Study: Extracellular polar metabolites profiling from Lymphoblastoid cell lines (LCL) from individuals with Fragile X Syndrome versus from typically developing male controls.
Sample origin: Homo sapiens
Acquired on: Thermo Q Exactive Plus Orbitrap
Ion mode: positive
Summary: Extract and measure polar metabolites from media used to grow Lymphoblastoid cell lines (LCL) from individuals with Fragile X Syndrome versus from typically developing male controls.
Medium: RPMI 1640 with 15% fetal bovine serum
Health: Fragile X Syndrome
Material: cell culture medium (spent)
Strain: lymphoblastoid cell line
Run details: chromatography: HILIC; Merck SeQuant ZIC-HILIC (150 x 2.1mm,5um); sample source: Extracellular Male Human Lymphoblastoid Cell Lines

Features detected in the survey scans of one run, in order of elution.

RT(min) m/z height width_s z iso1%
2.41 264.124 7.3e4 20 - -
2.41 348.274 7.1e4 9 - -
2.41 94.045 5.6e4 17 - -
2.41 240.232 5.4e4 7 - -
2.41 103.087 4.1e4 13 - -
2.43 327.201 3.0e5 9 - -
2.43 212.164 2.9e5 7 - -
2.43 229.154 2.3e5 6 - -
2.43 321.101 1.5e5 6 - -
2.43 230.175 1.2e5 7 - -
2.43 980.275 4.9e4 74 1 86
2.43 358.233 4.7e4 17 - -
2.43 115.954 3.6e4 19 - -
2.46 163.075 3.1e5 7 - -
2.46 162.091 2.9e5 7 - -
2.46 306.264 2.2e5 7 - -
2.46 220.042 1.1e5 6 - -
2.46 148.039 8.9e4 7 - -
2.46 349.183 7.3e4 7 - -
2.46 315.133 7.1e4 7 - -
2.46 420.331 4.6e4 83 - -
2.46 154.086 4.1e4 35 - -
2.48 279.091 3.9e5 9 1 11
2.48 256.175 3.5e5 6 - -
2.48 284.197 3.1e5 13 1 20
2.48 133.086 2.9e5 9 - -
2.48 862.277 2.9e5 6 1 52
2.48 284.206 2.5e5 7 - -
2.48 192.159 2.5e5 7 - -
2.48 907.334 1.9e5 6 1 46
2.48 325.121 1.9e5 6 - -
2.48 89.060 1.9e5 22 - -
2.48 305.157 1.8e5 6 - -
2.48 516.216 1.3e5 7 - -
2.48 271.165 1.3e5 7 - -
2.48 198.149 1.1e5 7 - -
2.48 177.112 1.1e5 17 - -
2.48 453.343 1.0e5 6 - -
2.48 255.159 8.4e4 6 - -
2.48 174.112 6.6e4 16 - -
2.48 279.116 6.0e4 25 - -
2.48 163.123 6.0e4 7 - -
2.48 153.066 4.5e4 39 - -
2.51 261.130 2.1e5 7 - -
2.51 288.217 2.0e5 6 - -
2.51 232.108 1.2e5 10 - -
2.51 215.978 8.8e4 7 - -
2.51 140.107 6.9e4 36 - -
2.51 225.123 3.8e4 25 - -
2.53 258.079 9.8e4 10 - -
2.53 120.102 6.9e4 48 - -
2.53 185.128 6.5e4 13 - -
2.53 188.129 4.7e4 58 - -
2.53 186.008 3.7e4 17 - -
2.55 274.201 1.1e5 15 - -
2.55 240.180 8.7e4 19 - -
2.55 159.092 7.3e4 13 - -
2.55 141.983 4.4e4 41 - -
2.55 178.035 4.1e4 73 - -
2.58 146.117 5.1e4 74 - -
2.58 269.211 4.2e4 47 - -
2.58 313.118 3.9e4 15 - -
2.60 178.086 1.0e5 31 - -
2.60 360.362 5.3e4 44 - -
2.60 74.099 4.9e4 10 - -
2.60 169.072 3.7e4 25 - -
2.60 87.100 3.6e4 50 - -
2.60 195.084 3.6e4 12 - -
2.60 113.112 3.5e4 44 - -
2.60 113.082 2.9e4 12 - -
2.63 144.048 1.4e5 12 - -
2.63 242.284 1.3e5 19 - -
2.63 196.126 1.0e5 19 - -
2.63 217.104 8.9e4 19 - -
2.63 76.040 8.4e4 29 - -
2.63 76.076 3.8e4 7 - -
2.63 177.077 2.8e4 9 - -
2.65 145.097 6.1e4 51 - -
2.65 173.128 5.0e4 25 - -
2.65 197.128 4.4e4 52 - -
2.65 142.061 3.5e4 9 - -
2.65 150.091 3.5e4 28 - -
2.65 184.889 3.3e4 13 - -
2.65 216.123 2.6e4 22 - -
2.68 296.135 7.0e4 17 - -
2.68 311.080 5.7e4 16 - -
2.68 103.087 4.9e4 45 - -
2.68 173.071 4.2e4 12 - -
2.68 188.107 3.7e4 13 - -
2.68 211.180 3.7e4 17 - -
2.68 503.319 3.3e4 58 - -
2.68 124.043 3.2e4 6 - -
2.68 369.428 2.9e4 16 - -
2.70 121.076 3.8e4 32 - -
2.70 234.918 3.6e4 26 - -
2.72 127.039 3.2e5 13 - -
2.72 142.050 1.1e5 10 - -
2.72 163.133 5.9e4 26 - -
2.72 126.091 5.8e4 35 - -
2.72 207.017 2.8e4 19 - -
